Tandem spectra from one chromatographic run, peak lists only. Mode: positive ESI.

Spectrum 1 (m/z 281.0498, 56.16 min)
# very strong
207.122
# strong
263.271; 245.218; 206.077; 205.175; 151.055
# medium
269.200; 267.138; 264.231; 253.230; 235.277; 221.177; 150.050; 149.047
# weak
184.189; 165.172

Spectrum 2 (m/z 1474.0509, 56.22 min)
# very strong
768.648; 750.557; 724.741; 706.656; 364.383
# strong
951.604; 946.791; 390.363
# medium
1457.033; 1414.055; 973.081; 756.834; 734.661; 732.932; 730.913; 583.649; 510.365; 337.329

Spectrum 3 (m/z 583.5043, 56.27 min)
# very strong
527.393; 279.306
# strong
565.573; 269.209
# medium
566.626; 547.580; 509.509; 471.452; 287.232; 285.266; 277.284; 267.232; 261.298
# weak
271.220; 201.130; 189.216; 187.161; 171.172

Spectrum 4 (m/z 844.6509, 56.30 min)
# very strong
659.654
# strong
786.666
# medium
785.669; 703.694; 184.096
# weak
826.678; 658.658

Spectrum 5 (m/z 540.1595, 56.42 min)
# very strong
419.032; 301.058; 283.047; 149.044
# strong
418.033; 417.034; 346.973; 303.056; 302.059; 300.062; 299.060; 285.045; 284.048; 282.051; 281.051; 223.079; 151.041; 147.065

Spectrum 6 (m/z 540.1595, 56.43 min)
# very strong
523.143
# strong
507.152
# medium
283.067
# weak
521.730; 506.346; 285.066; 284.144; 282.051

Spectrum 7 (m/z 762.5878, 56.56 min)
# very strong
184.113
# strong
185.070
# medium
378.268; 186.077

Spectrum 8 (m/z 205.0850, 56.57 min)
# very strong
201.231; 194.997; 192.979; 187.102; 184.018; 163.144; 94.022

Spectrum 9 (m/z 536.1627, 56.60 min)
# very strong
299.061; 281.050
# strong
415.035; 344.975; 341.016; 149.044; 147.065
# medium
359.027; 326.965; 223.063; 221.084; 167.055
# weak
503.105; 355.069; 239.094; 225.042

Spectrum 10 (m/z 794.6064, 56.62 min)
# very strong
653.665
# strong
184.078
# medium
652.925
# weak
651.687

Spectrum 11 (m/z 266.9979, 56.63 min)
# very strong
266.284
# strong
267.287; 267.016; 266.019
# weak
267.209; 266.238

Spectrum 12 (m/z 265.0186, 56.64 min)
# very strong
265.019
# weak
248.986

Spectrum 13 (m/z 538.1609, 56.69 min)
# very strong
417.033; 301.058; 299.061; 283.047; 281.050; 149.044
# strong
346.973; 343.015; 328.962; 300.061; 282.050; 221.084; 151.041; 147.065
# medium
416.034; 415.033; 361.025; 223.066

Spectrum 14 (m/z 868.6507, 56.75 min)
# very strong
683.624
# strong
851.807; 810.654; 369.328
# medium
850.780; 809.759; 808.661; 504.351; 427.404; 311.268; 309.326; 307.219
# weak
727.747; 586.360

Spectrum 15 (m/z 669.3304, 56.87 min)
# very strong
652.297; 295.318
# strong
340.060
# medium
277.315
# weak
650.552

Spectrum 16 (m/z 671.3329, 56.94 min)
# very strong
654.289
# strong
296.327; 295.320
# medium
652.959; 651.810; 342.084; 341.126; 340.056; 297.351
# weak
654.968

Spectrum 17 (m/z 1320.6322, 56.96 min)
# very strong
1117.831; 1116.986; 1115.978; 953.924; 811.755; 810.803; 630.918; 629.848
# strong
955.717; 954.796; 920.025; 794.780; 786.777; 761.630; 631.832; 613.749; 611.783
# medium
782.693

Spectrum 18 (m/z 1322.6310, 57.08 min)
# very strong
813.742; 812.671; 811.793; 786.691; 770.716
# strong
1306.144; 1304.706; 956.806; 954.805; 810.836; 784.823; 632.845; 536.570
# medium
1177.186; 1055.021; 729.631; 571.324; 539.029

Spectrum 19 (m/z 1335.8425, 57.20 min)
# very strong
1317.912; 1114.865
# strong
1312.823; 1255.948; 1132.774; 969.732; 950.352; 850.070; 798.800; 796.643; 790.627; 786.637; 771.870; 770.665; 751.826; 678.143; 646.515; 628.823

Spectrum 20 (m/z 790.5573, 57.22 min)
# very strong
184.073
# strong
649.514; 186.077; 185.076
# medium
747.491; 627.531; 187.080; 164.008; 120.966
# weak
731.497; 341.305

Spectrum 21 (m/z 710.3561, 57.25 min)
# very strong
692.688; 654.527
# strong
693.582; 691.683; 667.554; 653.600; 608.600; 530.626; 311.321; 267.322; 266.253
# medium
675.691; 666.892; 649.553; 647.740; 623.333; 591.565; 199.209

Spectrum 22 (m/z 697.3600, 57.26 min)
# very strong
679.772; 323.374
# strong
680.484; 678.832; 662.637; 641.637; 599.570; 573.677; 340.064; 283.273
# medium
640.961; 639.249; 623.417; 580.664; 566.627; 452.429; 311.292; 305.368

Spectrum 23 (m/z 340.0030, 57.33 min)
# very strong
276.052
# strong
262.942; 219.035
# medium
322.361; 266.336; 197.016; 124.111; 104.088
# weak
324.966; 321.400; 284.357; 263.760; 248.239; 225.128; 214.067; 149.194; 131.087; 123.084

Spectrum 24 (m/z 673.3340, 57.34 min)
# very strong
656.437; 655.705
# strong
297.342; 296.310
# medium
654.764; 637.747; 526.540; 512.462; 484.455; 344.052; 343.078; 342.006; 298.333; 295.316; 277.348
# weak
541.677; 341.076; 278.324

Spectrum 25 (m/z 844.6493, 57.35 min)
# very strong
309.277; 281.246; 184.073
# strong
659.594
# weak
649.506; 124.999

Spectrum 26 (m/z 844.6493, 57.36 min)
# very strong
659.692
# strong
786.721; 703.656; 309.272; 281.235
# medium
785.685; 658.837; 184.043
# weak
827.863; 826.721

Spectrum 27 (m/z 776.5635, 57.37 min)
# very strong
390.293; 184.069
# strong
758.599; 416.309; 387.292; 364.258
# medium
635.576; 591.653; 413.358; 186.078; 185.041
# weak
510.382; 418.393; 388.254; 361.363

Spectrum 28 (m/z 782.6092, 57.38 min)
# very strong
723.580; 641.663; 184.081
# medium
627.633; 599.690
# weak
739.546; 640.772

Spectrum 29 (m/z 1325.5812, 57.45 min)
# very strong
787.722; 786.739
# medium
1308.298; 788.915; 774.771; 769.790; 768.863; 760.703; 540.812; 539.640
# weak
1307.328; 1305.206; 966.014; 772.773; 690.542; 580.589; 337.283; 309.298

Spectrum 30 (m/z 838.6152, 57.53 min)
# very strong
184.043
# strong
653.541; 185.023
# medium
186.053

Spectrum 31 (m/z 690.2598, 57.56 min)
# very strong
672.721; 634.483; 633.413; 549.577
# strong
673.676; 671.720; 184.027
# medium
681.448; 643.649; 630.737; 577.453; 567.631; 500.385; 499.342; 377.331; 351.409; 265.244; 227.189

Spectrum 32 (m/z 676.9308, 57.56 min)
# very strong
313.272; 184.073
# strong
656.002; 481.457; 283.261
# medium
655.893; 570.919; 488.391; 360.909; 255.845; 243.747; 183.167; 169.829; 159.094; 153.067; 144.104; 116.124; 92.003

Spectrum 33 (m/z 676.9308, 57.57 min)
# very strong
658.679; 621.487; 364.296
# strong
660.536; 659.739; 365.381; 313.373; 184.045
# medium
641.779; 631.700; 620.614; 618.773; 617.781; 616.770; 593.544; 565.430; 546.151; 369.419

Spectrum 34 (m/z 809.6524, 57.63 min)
# very strong
184.067
# strong
750.646; 749.620
# medium
791.753; 751.755; 626.621; 625.634
# weak
185.034

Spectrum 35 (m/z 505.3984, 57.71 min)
# very strong
487.520
# medium
489.542; 488.551; 486.529; 477.465; 449.468; 447.532; 445.515; 435.520; 393.327; 379.430; 365.412; 323.362; 295.315; 281.275; 165.199; 137.143; 123.155

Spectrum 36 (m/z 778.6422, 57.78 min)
# very strong
637.654; 391.317; 390.349
# strong
760.679; 392.321; 389.362; 388.344
# medium
720.675; 593.665; 439.475; 421.450; 403.441; 393.324; 387.358; 184.049
# weak
418.456; 394.423; 185.043

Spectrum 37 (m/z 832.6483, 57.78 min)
# very strong
184.073
# strong
649.513
# medium
627.534; 309.278; 269.247; 246.089; 146.981; 124.999
# weak
773.504; 369.210; 185.076

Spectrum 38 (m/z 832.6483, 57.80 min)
# very strong
773.529
# strong
789.507; 691.633; 649.558
# medium
814.783; 774.615; 747.651; 734.582; 647.632; 309.348; 269.271; 184.109
# weak
815.835; 797.708; 709.578; 646.675

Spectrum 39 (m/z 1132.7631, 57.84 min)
# very strong
1114.868; 628.689
# strong
646.720
# medium
970.918; 970.289; 952.928; 808.603; 790.762; 721.744; 720.799; 309.256
# weak
1115.635; 1102.793; 611.018

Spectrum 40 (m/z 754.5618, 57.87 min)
# very strong
391.310; 390.307; 389.304
# strong
365.266
# medium
613.557; 366.266; 364.284; 363.289; 267.287; 266.284; 95.085
# weak
184.073; 135.117; 121.101; 109.101; 107.085; 93.069; 91.054

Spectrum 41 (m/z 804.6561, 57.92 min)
# very strong
184.073
# strong
186.077; 185.076
# medium
187.081
# weak
663.524; 641.544; 164.009; 124.999

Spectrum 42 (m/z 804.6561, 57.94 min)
# very strong
663.613; 619.620
# strong
746.637
# medium
787.845; 786.712; 761.501; 745.678; 605.692; 444.398; 443.364; 390.399; 184.018
# weak
618.986; 442.450; 416.308; 392.332; 391.327; 186.148

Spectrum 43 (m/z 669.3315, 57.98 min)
# very strong
652.244; 295.271
# strong
340.046
# medium
650.769; 613.478
# weak
195.250

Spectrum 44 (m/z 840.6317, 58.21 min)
# very strong
655.563; 184.000
# medium
185.984; 185.021
# weak
781.555

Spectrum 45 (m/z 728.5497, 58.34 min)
# very strong
390.293
# strong
710.576; 587.542; 366.265; 365.279; 364.305; 339.295
# medium
363.316

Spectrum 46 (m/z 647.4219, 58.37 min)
# very strong
647.420; 591.351; 535.341
# strong
591.426; 535.274; 479.231
# medium
423.171

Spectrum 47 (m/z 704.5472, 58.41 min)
# very strong
563.595; 391.349; 365.313; 364.336
# strong
686.653; 392.308; 390.322; 366.301; 340.352
# medium
685.736; 341.337; 339.358; 315.338; 314.341; 313.359; 311.353; 227.248
# weak
184.058

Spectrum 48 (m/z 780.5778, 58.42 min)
# very strong
639.545; 391.302; 390.342
# strong
762.622; 392.256; 389.357
# medium
761.642
# weak
737.614; 640.163; 395.276; 394.344; 393.241

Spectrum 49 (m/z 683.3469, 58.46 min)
# very strong
666.153; 309.292
# strong
627.522; 339.962
# medium
664.654; 552.628; 537.661; 536.684; 376.309; 291.354
# weak
666.809; 626.578; 625.595; 559.620; 412.367

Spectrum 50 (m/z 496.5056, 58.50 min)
# very strong
496.499
# strong
478.493
# medium
440.203; 422.472; 384.142; 296.329; 240.232; 184.073; 156.137; 142.123; 109.101

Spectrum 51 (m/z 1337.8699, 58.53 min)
# very strong
772.804; 770.812
# strong
1320.207; 1134.930; 1117.056; 972.949; 810.653; 800.748
# medium
1176.080; 1133.972; 971.893; 954.798; 798.749; 774.298; 761.278; 648.735; 647.750; 630.809

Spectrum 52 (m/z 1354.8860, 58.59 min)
# very strong
789.647; 788.653
# strong
787.635; 786.688; 771.549
# medium
1337.292; 1336.415; 1325.039; 1252.770; 891.406; 790.268; 770.633; 747.719; 746.516; 683.437; 566.713; 504.366; 309.309

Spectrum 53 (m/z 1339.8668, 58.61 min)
# very strong
772.682
# medium
1321.902; 956.849; 800.845; 788.613; 774.722; 773.695; 771.787; 568.587
# weak
1322.537; 1289.709; 1177.725; 1119.015; 1071.943; 974.071; 770.514; 746.655; 540.759

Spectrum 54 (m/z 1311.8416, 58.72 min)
# very strong
746.643
# strong
788.742; 772.729; 566.651
# medium
773.778
# weak
1303.481; 1254.206; 1108.547; 946.792; 929.010; 926.597; 872.592; 774.765; 760.651; 744.734

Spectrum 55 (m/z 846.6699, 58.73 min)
# very strong
705.615
# strong
788.720; 787.524; 661.643; 184.026
# medium
828.913
# weak
829.938; 660.750; 564.187

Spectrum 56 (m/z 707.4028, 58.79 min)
# very strong
690.323; 351.324
# strong
333.347; 322.001
# medium
688.650; 566.632; 184.154
# weak
651.421

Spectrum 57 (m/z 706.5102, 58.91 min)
# very strong
565.716; 184.087
# strong
690.584; 689.737; 688.771; 661.595; 563.680
# medium
671.787; 648.668; 647.765; 609.654; 564.680; 537.730; 394.381; 371.205; 322.193
# weak
339.672; 245.191

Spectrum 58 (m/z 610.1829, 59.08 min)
# very strong
355.069
# strong
400.984; 285.009; 281.050; 221.084
# medium
415.036; 299.061; 266.998; 239.094; 149.044; 147.065
# weak
489.055; 418.994; 344.976; 326.965; 225.043

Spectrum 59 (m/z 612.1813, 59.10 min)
# very strong
402.981; 357.066; 355.069; 287.006; 285.009; 281.050; 221.084; 149.044
# strong
356.069; 301.058; 299.061; 286.009; 283.047; 268.995; 266.998; 239.094; 223.080; 222.084

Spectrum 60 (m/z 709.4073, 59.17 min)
# very strong
692.339; 664.452; 351.347
# strong
691.631; 653.484; 353.349; 352.344; 335.325; 333.309; 323.978; 321.945
# medium
690.530; 663.505; 585.645; 563.579; 323.078
# weak
652.752; 263.270

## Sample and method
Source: Homo sapiens
Acquired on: LTQ Orbitrap Velos
Study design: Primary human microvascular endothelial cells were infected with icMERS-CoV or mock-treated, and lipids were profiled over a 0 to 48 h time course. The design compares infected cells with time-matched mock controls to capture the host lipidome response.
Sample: time: 12 h; treatment: icMERS-CoV infection; method: lipidomics, positive mode, HSS T3 column, LTQ Orbitrap Velos; extract: MPLEx chloroform phase (lipids); material: primary human microvascular endothelial cells
Title: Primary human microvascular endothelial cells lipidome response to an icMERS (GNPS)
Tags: omics, lipidomics, MERS-CoV
MassIVE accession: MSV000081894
